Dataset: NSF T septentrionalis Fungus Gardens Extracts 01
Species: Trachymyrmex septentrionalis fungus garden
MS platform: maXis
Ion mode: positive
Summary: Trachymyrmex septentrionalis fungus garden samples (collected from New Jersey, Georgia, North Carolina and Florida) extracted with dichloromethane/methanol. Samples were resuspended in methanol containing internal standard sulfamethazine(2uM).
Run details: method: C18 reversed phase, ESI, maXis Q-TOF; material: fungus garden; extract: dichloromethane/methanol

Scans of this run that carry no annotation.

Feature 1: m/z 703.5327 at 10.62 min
177.0906 (82), 193.1218 (34), 223.0640 (8), 265.1757 (80), 266.1776 (18), 282.2802 (14), 285.0065 (10), 337.2333 (100), 338.2361 (19), 340.2877 (9), 425.3167 (21), 548.4041 (11), 594.4000 (19), 595.4019 (10)

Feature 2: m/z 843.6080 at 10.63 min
307.1872 (6), 395.1614 (7), 406.3506 (6), 531.2732 (7), 762.5905 (15), 780.5590 (15), 781.5629 (11), 782.5888 (6), 783.5823 (15), 784.5878 (11), 840.4651 (7), 840.5814 (7), 841.4480 (7), 843.6053 (100)

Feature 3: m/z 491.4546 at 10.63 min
284.2939 (100), 285.2967 (21), 302.3013 (7), 366.3727 (100), 367.3738 (22), 428.4225 (6), 429.4283 (7), 456.4224 (8), 457.4098 (4), 488.4474 (9), 489.2928 (5), 489.4518 (8)

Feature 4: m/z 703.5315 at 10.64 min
177.0919 (54), 223.0683 (17), 265.1783 (100), 337.2318 (56), 355.0673 (35), 359.0227 (25), 425.3205 (29), 448.2333 (25), 492.3325 (29), 550.4061 (19), 594.3901 (37), 595.4037 (18), 700.5880 (25), 701.5815 (20)

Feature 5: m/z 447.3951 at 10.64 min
167.9925 (64), 171.1166 (16), 180.1038 (12), 221.0596 (13), 264.1588 (12), 382.3337 (12), 428.4287 (27), 430.2682 (12), 443.2184 (12), 444.3936 (12), 444.4522 (100), 445.2458 (23), 445.3569 (13), 445.4590 (61)

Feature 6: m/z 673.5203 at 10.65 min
167.9942 (7), 177.0880 (75), 178.0879 (10), 193.1200 (45), 265.1763 (61), 266.1793 (7), 282.2794 (10), 300.2871 (9), 337.2333 (100), 338.2395 (18), 353.2639 (13), 425.3184 (15), 426.3213 (8), 497.3804 (32)

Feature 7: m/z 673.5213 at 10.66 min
167.9951 (13), 177.0885 (100), 178.0872 (15), 193.1217 (45), 264.2713 (16), 265.1766 (47), 282.2814 (23), 300.2864 (13), 337.2354 (99), 338.2341 (11), 425.3253 (12), 497.3772 (29), 652.6205 (12), 673.5246 (16)

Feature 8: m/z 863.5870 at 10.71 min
215.1760 (5), 266.1143 (5), 283.1141 (5), 294.1085 (6), 311.1206 (6), 313.1152 (6), 334.1576 (5), 339.2265 (5), 367.1885 (9), 387.3173 (5), 803.5649 (9), 859.6159 (9), 861.5956 (13), 863.5886 (100)

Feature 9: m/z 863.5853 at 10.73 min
189.1586 (8), 205.0897 (10), 225.0489 (9), 311.1131 (47), 312.1100 (10), 327.2332 (10), 327.2668 (8), 330.2521 (9), 462.0020 (8), 691.4425 (8), 801.5579 (22), 803.5756 (28), 861.5760 (35), 863.5907 (100)

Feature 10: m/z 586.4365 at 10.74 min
362.1854 (8), 418.2487 (30), 419.2506 (8), 474.3127 (100), 475.3174 (32), 530.3733 (27), 531.3779 (12)

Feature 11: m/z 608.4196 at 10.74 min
255.1978 (14), 311.2997 (13), 324.2797 (9), 327.3540 (11), 397.1478 (9), 398.1546 (11), 449.3286 (10), 467.2517 (13), 468.2436 (17), 493.4610 (10), 537.3163 (42), 605.5513 (9), 606.5820 (9), 608.4258 (100)

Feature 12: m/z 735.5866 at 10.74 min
233.1232 (10), 279.1353 (24), 363.2515 (9), 391.2601 (100), 392.2588 (53), 393.2562 (10), 409.2695 (33), 414.3427 (10), 493.4035 (14), 521.4002 (34), 522.3997 (18), 623.4635 (14), 651.5347 (21), 732.4189 (14)

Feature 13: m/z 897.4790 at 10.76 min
205.1236 (8), 206.1230 (9), 415.1701 (16), 471.2359 (12), 563.2229 (100), 564.2308 (23), 619.2914 (24), 620.2994 (15), 621.2961 (8), 675.3510 (37), 676.3604 (7), 711.2866 (9), 768.3600 (8), 879.4911 (10)

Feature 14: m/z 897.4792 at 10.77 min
287.1702 (16), 415.1743 (16), 471.2557 (11), 563.2283 (100), 564.2371 (37), 565.2345 (19), 619.2887 (33), 620.2944 (18), 623.8123 (10), 675.3621 (31), 677.3547 (17), 711.3083 (9), 731.4186 (16), 768.3365 (18)

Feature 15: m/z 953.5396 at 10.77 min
267.1313 (16), 527.3099 (29), 555.0073 (10), 563.2277 (100), 564.2286 (18), 619.2899 (56), 620.2968 (13), 621.2766 (11), 675.3458 (58), 675.4071 (14), 676.4163 (13), 731.4170 (49), 732.4128 (27), 823.4069 (8)

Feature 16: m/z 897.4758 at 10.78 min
377.1969 (12), 415.1654 (16), 471.2540 (14), 563.2256 (100), 564.2305 (42), 565.2284 (13), 619.2985 (72), 620.2916 (46), 621.2941 (16), 675.3484 (42), 676.3557 (13), 731.4225 (14), 882.4769 (17), 894.6041 (10)

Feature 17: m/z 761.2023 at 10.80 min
184.0733 (38), 223.0617 (51), 227.0191 (24), 266.9941 (20), 281.0540 (25), 283.0952 (16), 285.0095 (35), 299.0589 (100), 300.0581 (24), 341.0132 (24), 355.0666 (66), 356.0626 (49), 356.1151 (25), 357.0657 (20)

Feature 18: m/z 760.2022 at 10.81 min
184.0734 (91), 185.0786 (31), 223.0650 (49), 225.0549 (16), 299.0622 (79), 355.0684 (100), 356.0643 (23), 358.0637 (14), 359.0212 (16), 373.0745 (17), 429.0779 (25), 757.5611 (40), 757.6707 (16), 758.5640 (24)

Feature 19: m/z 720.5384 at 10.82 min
217.1916 (7), 237.1699 (9), 322.1658 (7), 325.2588 (7), 374.2808 (7), 392.2743 (8), 452.2953 (18), 496.2910 (15), 548.3960 (14), 564.4244 (15), 565.4236 (18), 608.4138 (41), 609.4145 (16), 720.5359 (100)

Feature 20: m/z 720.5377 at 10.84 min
324.1393 (6), 436.2765 (7), 452.3034 (6), 496.2902 (13), 497.2962 (6), 548.3962 (19), 564.4264 (10), 578.5214 (5), 608.4168 (66), 609.4269 (20), 610.4245 (9), 660.5167 (5), 680.5506 (4), 720.5389 (100)

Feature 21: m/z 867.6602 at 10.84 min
272.1730 (22), 290.1710 (21), 316.1515 (15), 344.1493 (30), 360.1391 (26), 361.1440 (16), 362.1588 (100), 363.1638 (18), 380.1689 (74), 381.1751 (24), 436.2401 (17), 533.2513 (42), 592.2625 (25), 593.2671 (75)

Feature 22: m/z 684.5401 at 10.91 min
193.0499 (12), 211.0610 (12), 221.0439 (34), 223.0617 (16), 239.0571 (100), 240.0619 (10), 439.1969 (11), 523.4640 (14), 524.4719 (10), 545.4529 (13), 565.3430 (15), 591.3601 (24), 643.4324 (13), 669.4062 (35)

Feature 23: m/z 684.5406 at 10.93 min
193.0468 (8), 221.0446 (34), 223.0629 (10), 239.0536 (100), 523.4744 (24), 543.2621 (11), 545.4479 (15), 546.4595 (8), 565.3481 (10), 566.3511 (14), 591.3616 (15), 643.4238 (12), 669.4002 (29), 670.4022 (8)

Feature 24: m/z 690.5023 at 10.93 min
210.0764 (6), 440.2104 (15), 524.4772 (11), 535.4742 (10), 546.4567 (11), 566.3520 (6), 577.3724 (43), 578.3785 (11), 592.3573 (10), 644.4233 (9), 670.4028 (9), 671.4206 (9), 687.6284 (6), 690.4962 (100)

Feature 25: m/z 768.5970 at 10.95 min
195.0061 (24), 250.1449 (24), 278.1403 (71), 279.1402 (22), 294.1372 (41), 312.1407 (22), 322.1319 (56), 323.1294 (27), 334.1956 (35), 350.1961 (45), 368.2048 (27), 391.2770 (22), 424.2678 (88), 480.3289 (100)

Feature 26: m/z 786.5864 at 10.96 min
217.1158 (2), 240.0495 (3), 279.0948 (3), 281.1026 (2), 337.1543 (2), 373.1807 (2), 477.3158 (2), 672.4405 (3), 673.4496 (4), 674.4570 (10), 675.4612 (3), 678.4533 (2), 784.5745 (11), 786.5838 (100)

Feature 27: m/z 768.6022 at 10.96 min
276.1233 (48), 278.1390 (97), 279.1441 (22), 294.1340 (33), 304.1220 (44), 322.1268 (100), 325.3154 (21), 335.2277 (23), 350.1892 (18), 368.2086 (30), 391.2778 (20), 424.2685 (83), 480.3357 (26), 554.4035 (21)

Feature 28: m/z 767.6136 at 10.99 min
195.1757 (11), 232.1339 (21), 250.1483 (16), 276.1267 (28), 278.1405 (100), 279.1426 (18), 294.1294 (18), 304.1163 (32), 322.1324 (61), 323.1332 (14), 378.1961 (17), 424.2697 (52), 425.2752 (16), 480.3194 (13)

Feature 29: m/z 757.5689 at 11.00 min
184.0745 (27), 185.0772 (4), 215.0463 (4), 257.2234 (5), 299.0619 (4), 403.1867 (4), 431.2470 (4), 544.3538 (4), 645.4456 (11), 646.4358 (6), 691.5219 (4), 754.6690 (3), 755.5776 (4), 757.5698 (100)

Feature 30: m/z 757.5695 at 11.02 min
184.0765 (19), 219.2204 (2), 233.1758 (2), 239.0674 (2), 364.1209 (2), 515.3807 (3), 516.3983 (3), 523.4775 (2), 645.4410 (7), 646.4448 (2), 647.4467 (2), 670.4155 (2), 681.5906 (2), 757.5684 (100)

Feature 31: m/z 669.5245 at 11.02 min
213.0760 (62), 221.0451 (100), 227.0556 (28), 238.1690 (29), 241.0721 (78), 263.1646 (38), 307.0835 (29), 333.3518 (35), 385.3189 (30), 408.3086 (29), 439.2069 (33), 525.4832 (48), 545.4059 (37), 565.3446 (27)

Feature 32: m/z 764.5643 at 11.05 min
171.1131 (6), 244.1347 (6), 291.1425 (4), 350.1996 (4), 366.1624 (4), 476.0155 (6), 480.3293 (12), 481.4270 (6), 496.3319 (5), 508.3246 (9), 761.6152 (7), 761.6694 (5), 762.6595 (5), 764.5614 (100)

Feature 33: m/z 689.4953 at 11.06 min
196.0687 (3), 197.0794 (4), 223.0616 (7), 239.0564 (3), 241.0690 (19), 242.0730 (5), 465.2480 (4), 523.4702 (3), 545.4516 (2), 546.4604 (3), 577.3712 (22), 578.3730 (10), 579.3889 (10), 689.4951 (100)

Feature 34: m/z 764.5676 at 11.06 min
216.1425 (10), 233.1690 (13), 246.1296 (10), 269.2252 (11), 290.1383 (14), 351.2466 (10), 424.2658 (30), 474.2885 (13), 508.3298 (24), 522.3409 (33), 657.5153 (12), 745.5696 (14), 761.5754 (18), 764.5646 (100)

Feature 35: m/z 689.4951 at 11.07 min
240.0616 (4), 241.0686 (7), 465.2390 (5), 467.2574 (3), 523.4775 (9), 524.4731 (4), 535.4703 (3), 545.4491 (6), 577.3703 (30), 578.3747 (12), 579.3833 (8), 643.4225 (4), 687.5443 (4), 689.4937 (100)

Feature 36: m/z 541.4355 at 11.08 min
169.1039 (13), 179.0293 (12), 208.0862 (17), 225.1563 (26), 230.1526 (14), 261.1253 (82), 299.2549 (15), 376.0829 (16), 401.2798 (100), 402.2808 (43), 408.4742 (15), 457.1609 (13), 538.5353 (12), 541.4418 (64)

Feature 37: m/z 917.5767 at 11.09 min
258.1517 (14), 458.2306 (9), 552.3009 (11), 579.2581 (29), 580.2672 (8), 622.2855 (11), 639.2769 (79), 640.2736 (20), 737.5373 (9), 790.5748 (9), 843.5353 (12), 859.5803 (10), 900.5604 (10), 917.5810 (100)

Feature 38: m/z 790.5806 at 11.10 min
203.1741 (7), 251.0515 (5), 331.2727 (4), 333.1420 (7), 365.2288 (5), 548.3906 (7), 667.3058 (4), 678.4619 (5), 718.4828 (4), 771.6038 (4), 786.5760 (11), 787.5884 (8), 788.6072 (5), 790.5814 (100)

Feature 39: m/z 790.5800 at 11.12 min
185.0777 (7), 266.9951 (8), 309.1729 (7), 359.1781 (7), 447.3598 (9), 463.2873 (7), 605.5538 (8), 679.4473 (7), 777.1206 (8), 786.5714 (20), 787.5852 (23), 787.6649 (9), 788.6631 (16), 790.5800 (100)

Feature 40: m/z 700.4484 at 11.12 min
261.1834 (13), 353.0778 (11), 355.0709 (13), 431.1419 (16), 453.2166 (13), 479.2338 (15), 521.3837 (11), 557.2839 (41), 558.2850 (15), 579.3589 (32), 580.3640 (14), 605.3862 (14), 683.4189 (100), 684.4240 (43)

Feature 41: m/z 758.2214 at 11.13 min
184.0739 (26), 225.0407 (18), 239.0951 (37), 281.0517 (32), 299.0603 (100), 300.0638 (25), 341.0173 (29), 342.0164 (19), 355.0714 (18), 356.0690 (21), 359.0271 (68), 360.0291 (20), 415.0355 (63), 429.0937 (21)

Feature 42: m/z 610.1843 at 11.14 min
221.0840 (18), 239.0942 (40), 266.9981 (27), 281.0518 (12), 285.0085 (38), 299.0609 (51), 303.0240 (13), 355.0705 (100), 356.0691 (39), 357.0723 (16), 400.9835 (15), 415.0336 (16), 418.9948 (25), 419.9945 (13)

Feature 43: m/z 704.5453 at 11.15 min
276.1633 (49), 286.1449 (97), 304.1528 (97), 305.1622 (47), 322.1664 (100), 350.1635 (30), 355.0673 (58), 434.2912 (88), 462.2838 (92), 463.2873 (42), 558.2891 (30), 684.4281 (74), 685.4293 (41), 704.5536 (47)

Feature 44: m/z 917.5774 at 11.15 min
308.2605 (13), 521.2537 (11), 552.2814 (16), 579.2659 (24), 580.2603 (15), 580.3364 (9), 607.2543 (7), 608.2442 (7), 639.2795 (55), 640.2753 (36), 752.3467 (7), 859.5582 (8), 885.5638 (8), 917.5706 (100)

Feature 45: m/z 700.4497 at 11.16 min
286.1426 (14), 327.0777 (17), 350.1638 (13), 353.0995 (19), 434.2864 (22), 453.2194 (21), 557.2797 (51), 558.2751 (13), 579.3599 (44), 580.3632 (19), 605.3718 (28), 606.3745 (17), 683.4207 (100), 684.4258 (59)

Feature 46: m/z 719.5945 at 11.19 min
198.1555 (16), 200.1211 (16), 215.0520 (28), 385.3217 (25), 411.3526 (16), 494.2702 (15), 524.4793 (18), 562.4025 (15), 567.3732 (14), 716.5421 (34), 717.4946 (60), 717.5613 (29), 717.6058 (42), 719.5925 (100)

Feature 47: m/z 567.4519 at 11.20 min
175.0148 (100), 231.0747 (67), 231.2097 (13), 232.0775 (20), 233.9792 (10), 259.1537 (14), 284.1375 (10), 299.3098 (11), 310.3106 (11), 317.2063 (11), 334.3050 (14), 550.4442 (14), 564.5085 (12), 565.4547 (16)

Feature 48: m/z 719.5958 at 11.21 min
195.0047 (17), 298.2565 (21), 321.1649 (17), 360.0243 (22), 384.3127 (18), 463.3499 (21), 562.4033 (18), 563.4727 (20), 664.4502 (17), 687.4665 (18), 717.4908 (48), 717.5410 (41), 717.5883 (49), 719.5930 (100)

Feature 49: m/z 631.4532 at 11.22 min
204.0991 (8), 225.0382 (8), 262.1529 (11), 268.9796 (9), 269.1946 (12), 350.3269 (8), 355.0640 (10), 406.2107 (8), 429.2865 (10), 561.5186 (11), 563.4623 (100), 564.4633 (16), 564.5145 (11), 629.5195 (12)

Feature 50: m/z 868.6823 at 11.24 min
307.2653 (20), 308.2644 (5), 533.2523 (6), 592.2679 (22), 593.2758 (100), 594.2784 (19)

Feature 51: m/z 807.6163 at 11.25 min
236.0138 (11), 259.2388 (7), 309.2879 (7), 328.1477 (7), 352.1700 (8), 433.4371 (7), 593.5975 (8), 641.5674 (8), 724.5472 (6), 803.5588 (11), 803.9603 (7), 804.5806 (22), 805.6020 (23), 807.6108 (100)

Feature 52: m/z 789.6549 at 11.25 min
184.0692 (14), 204.0853 (20), 225.0484 (24), 241.0820 (15), 245.1446 (13), 283.1581 (15), 301.0469 (12), 341.0203 (14), 477.3937 (12), 551.4774 (12), 786.0667 (17), 786.5588 (17), 787.6193 (19), 789.6544 (100)

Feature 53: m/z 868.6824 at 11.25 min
307.2592 (14), 308.2671 (6), 533.2474 (9), 534.2667 (5), 592.2657 (27), 593.2735 (100), 594.2792 (25), 865.1185 (4)

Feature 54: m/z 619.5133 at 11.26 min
194.0464 (28), 215.0616 (25), 253.1603 (21), 306.2091 (19), 336.3211 (25), 364.3506 (45), 505.3551 (28), 507.3787 (37), 508.3602 (36), 532.9741 (27), 533.3746 (22), 563.4564 (29), 617.4723 (100), 617.5559 (26)

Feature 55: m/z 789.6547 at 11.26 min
212.0743 (17), 237.0770 (14), 349.2825 (15), 360.0333 (12), 381.3491 (14), 458.4583 (12), 463.2915 (14), 464.3628 (13), 466.3416 (13), 563.4536 (21), 577.2966 (12), 785.5016 (12), 786.5413 (13), 789.6530 (100)

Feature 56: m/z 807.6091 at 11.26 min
217.1949 (7), 234.0169 (11), 299.2267 (10), 352.2509 (8), 398.3799 (8), 422.3483 (10), 520.3723 (8), 803.5975 (7), 804.4125 (7), 804.5072 (8), 804.5916 (49), 805.5946 (39), 805.6645 (14), 807.6127 (100)

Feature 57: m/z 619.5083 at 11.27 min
203.0637 (24), 223.1518 (24), 309.2808 (28), 336.3311 (31), 337.2470 (25), 364.3531 (38), 398.3882 (27), 505.3514 (48), 523.3355 (23), 561.4286 (24), 597.5057 (25), 604.4950 (31), 617.4815 (100), 617.6055 (25)

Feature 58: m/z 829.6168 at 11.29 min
215.1630 (8), 237.1072 (8), 295.1461 (6), 307.2615 (6), 309.1383 (7), 326.2365 (12), 537.4745 (7), 595.3544 (6), 703.4657 (8), 706.4193 (8), 744.9324 (6), 761.4525 (6), 771.6375 (7), 829.6105 (100)

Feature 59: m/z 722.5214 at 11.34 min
439.1977 (7), 495.2656 (62), 496.2702 (16), 551.3287 (100), 552.3288 (34), 553.3339 (7), 607.3874 (67), 608.3996 (22), 609.3983 (5), 663.4522 (24), 664.4564 (11), 685.4374 (53), 719.4183 (13), 720.4415 (4)

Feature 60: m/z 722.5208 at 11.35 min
439.2002 (8), 495.2637 (76), 496.2701 (13), 551.3286 (100), 552.3294 (29), 553.3328 (6), 607.3910 (75), 608.3917 (28), 609.3949 (7), 663.4540 (20), 664.4549 (9), 685.4360 (54), 719.4136 (5), 720.4301 (8)

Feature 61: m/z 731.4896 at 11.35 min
226.0402 (9), 270.1270 (16), 495.2705 (24), 551.3274 (29), 607.3881 (31), 647.4175 (21), 663.4531 (21), 685.4423 (16), 686.4438 (64), 687.4481 (100), 688.4333 (12), 691.9077 (9), 720.3760 (10), 729.5540 (13)

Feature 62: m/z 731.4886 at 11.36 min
427.3275 (19), 496.2648 (19), 551.3394 (30), 552.3372 (19), 607.4053 (25), 648.4312 (19), 685.4418 (18), 686.4411 (67), 687.4404 (100), 688.4596 (29), 691.4191 (18), 711.0086 (17), 722.3832 (16), 729.6042 (27)

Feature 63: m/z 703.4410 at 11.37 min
197.0888 (8), 285.0077 (11), 355.0610 (14), 462.2816 (11), 523.4716 (12), 524.4597 (13), 545.4591 (8), 551.3173 (9), 670.5207 (9), 685.3304 (9), 685.4348 (100), 686.4387 (55), 687.4250 (10), 703.4472 (11)

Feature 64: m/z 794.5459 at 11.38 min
233.1980 (7), 495.2718 (24), 496.2847 (10), 551.3261 (49), 595.4099 (9), 603.5362 (7), 607.3843 (100), 608.3956 (20), 614.2784 (8), 619.4117 (7), 663.4527 (32), 664.4600 (8), 770.9572 (7), 791.6580 (7)

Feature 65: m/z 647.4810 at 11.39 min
183.0797 (36), 187.0761 (45), 188.0774 (20), 201.1600 (25), 204.1789 (29), 225.0894 (91), 226.0998 (23), 227.1058 (62), 229.1955 (23), 239.1103 (45), 251.1064 (100), 265.1201 (32), 305.1497 (19), 647.4821 (20)

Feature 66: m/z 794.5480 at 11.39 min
194.9994 (8), 261.2303 (9), 466.3460 (9), 495.2657 (20), 495.3226 (11), 551.1649 (9), 551.3238 (49), 552.3364 (18), 553.3273 (8), 607.3893 (100), 608.3934 (28), 663.4518 (25), 664.4449 (24), 792.4909 (9)

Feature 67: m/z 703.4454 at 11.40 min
193.1144 (13), 260.2459 (15), 286.0150 (13), 302.0487 (13), 304.1486 (31), 338.1244 (17), 355.0683 (27), 361.0336 (13), 495.2661 (17), 523.4727 (17), 589.5084 (13), 643.4117 (14), 685.4367 (100), 686.4280 (38)

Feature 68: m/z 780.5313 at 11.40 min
184.0668 (20), 223.0632 (39), 266.9964 (21), 289.2586 (19), 307.2601 (63), 431.0749 (28), 495.2654 (83), 551.3289 (100), 552.3346 (38), 607.3887 (79), 608.3917 (23), 663.4385 (41), 718.6285 (20), 778.5774 (42)

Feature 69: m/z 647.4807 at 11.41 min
183.0754 (19), 187.0771 (27), 207.0887 (16), 210.0639 (16), 211.1142 (16), 224.0866 (18), 225.0918 (100), 227.1046 (21), 227.1789 (18), 239.1073 (17), 251.1086 (41), 303.1395 (16), 305.1488 (17), 427.2617 (18)

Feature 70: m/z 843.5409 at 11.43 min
180.1395 (5), 503.2438 (46), 504.2421 (14), 505.2507 (7), 521.2538 (6), 565.2435 (100), 566.2469 (40), 567.2558 (7), 787.6077 (5), 843.5460 (8)

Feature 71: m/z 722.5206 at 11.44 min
225.0871 (20), 334.3421 (18), 495.2628 (35), 496.2714 (43), 551.3264 (50), 552.3247 (19), 607.3943 (36), 608.3915 (29), 664.4520 (18), 685.4315 (42), 719.4212 (81), 719.5922 (52), 720.4224 (100), 720.6213 (31)

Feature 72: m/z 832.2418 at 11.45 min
225.0464 (23), 227.0267 (16), 239.1007 (16), 281.0487 (41), 299.0615 (100), 300.0589 (11), 355.0728 (59), 356.0571 (14), 357.0684 (18), 359.0265 (17), 417.0397 (12), 429.1015 (12), 829.6149 (59), 830.6251 (39)

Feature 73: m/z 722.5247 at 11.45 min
495.2701 (32), 496.2655 (19), 551.3278 (61), 552.3151 (22), 607.3856 (16), 607.4203 (18), 608.4102 (18), 632.5404 (19), 694.4442 (17), 719.4147 (100), 719.5050 (18), 719.5993 (25), 720.4191 (65), 720.9725 (15)

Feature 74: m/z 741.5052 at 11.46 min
181.0479 (6), 193.0821 (4), 204.1804 (4), 276.0456 (5), 289.2274 (7), 480.2280 (4), 496.2614 (4), 599.5001 (4), 615.3792 (7), 685.4512 (6), 738.6260 (5), 739.5883 (6), 739.7925 (6), 741.5089 (100)

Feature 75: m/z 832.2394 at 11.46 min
225.0420 (18), 239.0950 (47), 299.0639 (55), 301.0615 (27), 355.0706 (100), 356.0685 (40), 357.0665 (20), 359.0253 (38), 373.0744 (15), 415.0340 (19), 418.9962 (16), 429.0872 (22), 829.6127 (58), 830.6230 (22)

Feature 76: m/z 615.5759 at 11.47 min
186.1106 (16), 236.1711 (10), 281.1951 (11), 283.2365 (13), 289.0514 (10), 330.2661 (9), 388.2799 (17), 424.4517 (9), 557.4408 (13), 566.5229 (10), 596.5384 (11), 601.5648 (8), 612.6522 (15), 615.5825 (100)

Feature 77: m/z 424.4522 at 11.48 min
256.1679 (4), 296.2407 (8), 354.3719 (6), 359.2371 (6), 368.3892 (14), 369.3829 (7), 424.4544 (100)

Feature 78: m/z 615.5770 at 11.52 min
227.0171 (6), 519.3328 (12), 572.3628 (6), 613.4404 (5), 615.5836 (100)

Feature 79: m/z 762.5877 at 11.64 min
177.1466 (9), 257.1041 (7), 279.1562 (8), 380.2066 (11), 392.2699 (7), 520.2970 (7), 538.3499 (15), 606.4745 (20), 650.4733 (9), 651.4804 (10), 706.6265 (32), 707.6195 (11), 759.6928 (7), 762.5819 (100)

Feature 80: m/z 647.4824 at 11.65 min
199.0791 (14), 215.1815 (13), 227.1024 (18), 229.1248 (13), 241.1205 (13), 279.1444 (15), 294.1568 (17), 301.1666 (13), 305.2949 (13), 364.3564 (68), 365.3585 (25), 577.4774 (100), 579.4840 (21), 629.4932 (16)

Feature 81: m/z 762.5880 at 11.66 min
184.0717 (13), 365.2261 (8), 400.9779 (9), 477.3276 (9), 494.3430 (11), 604.4528 (11), 606.4854 (12), 607.4964 (10), 650.4647 (13), 651.4733 (8), 706.6409 (15), 707.6443 (9), 760.6135 (9), 762.5799 (100)

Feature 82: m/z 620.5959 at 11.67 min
247.2496 (11), 257.2478 (7), 311.3090 (10), 336.3254 (7), 364.3547 (100), 365.3612 (53), 549.5259 (8), 573.3585 (7), 591.5668 (7), 592.4424 (5), 600.3129 (7), 617.4634 (8), 618.5211 (7), 618.5790 (13)

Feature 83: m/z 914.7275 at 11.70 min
289.2540 (10), 291.2259 (8), 307.2652 (48), 308.2668 (24), 309.2796 (100), 310.2814 (25), 311.1336 (8), 311.2953 (10), 574.4849 (11), 580.2759 (10), 583.2248 (8), 591.2676 (11), 728.5720 (8), 911.6103 (9)

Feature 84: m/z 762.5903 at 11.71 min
326.1153 (6), 494.3459 (13), 604.4717 (6), 605.4551 (5), 606.4677 (7), 609.7435 (5), 650.4630 (23), 651.4648 (7), 701.5605 (5), 706.6351 (9), 707.6494 (9), 746.6047 (6), 759.4715 (7), 762.5897 (100)

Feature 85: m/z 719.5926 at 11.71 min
307.2685 (16), 424.1828 (12), 442.3700 (13), 463.3567 (26), 562.4486 (14), 564.4586 (12), 602.5002 (12), 653.5949 (13), 665.4223 (12), 716.6122 (31), 716.6893 (13), 717.4871 (12), 717.5707 (33), 719.6024 (100)

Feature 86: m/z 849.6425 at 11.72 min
241.1849 (9), 276.0246 (10), 284.2622 (15), 297.0754 (9), 299.0615 (15), 301.0518 (9), 308.2627 (24), 355.0708 (23), 356.0700 (9), 359.0554 (8), 446.1242 (11), 472.9356 (8), 798.3859 (10), 849.6480 (100)

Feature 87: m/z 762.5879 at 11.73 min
184.0724 (6), 205.1616 (6), 281.1547 (6), 380.2102 (6), 492.3337 (9), 494.3398 (8), 538.3359 (12), 606.4728 (14), 650.4609 (20), 706.6194 (6), 706.7083 (9), 760.5754 (7), 760.6073 (7), 762.5906 (100)

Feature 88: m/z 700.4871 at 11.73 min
247.2070 (17), 281.0521 (18), 299.0635 (26), 324.9764 (15), 341.0145 (21), 355.0651 (62), 360.0318 (17), 523.4744 (71), 524.4774 (44), 545.3722 (27), 545.4504 (100), 546.4561 (17), 546.4785 (16), 643.4427 (32)

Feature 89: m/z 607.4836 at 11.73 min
215.0493 (79), 217.0467 (11), 217.1194 (16), 269.2539 (14), 271.1116 (100), 271.2372 (12), 272.1233 (11), 330.1661 (11), 333.7840 (30), 376.2826 (12), 414.9956 (14), 535.5176 (17), 605.4318 (12), 605.5098 (18)

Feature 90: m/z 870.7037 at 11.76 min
211.0797 (5), 307.2625 (64), 308.2711 (16), 309.2793 (100), 310.2803 (13), 592.2724 (7), 593.2759 (19), 594.2764 (6), 595.2790 (5), 810.4673 (5), 843.5790 (4)

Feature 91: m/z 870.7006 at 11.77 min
289.2527 (5), 290.2592 (5), 307.2645 (100), 308.2665 (27), 309.2776 (99), 310.2803 (12), 335.2964 (5), 511.5118 (7), 534.2471 (6), 593.2799 (28), 594.3890 (6), 787.4581 (5), 809.4872 (7), 844.5941 (5)
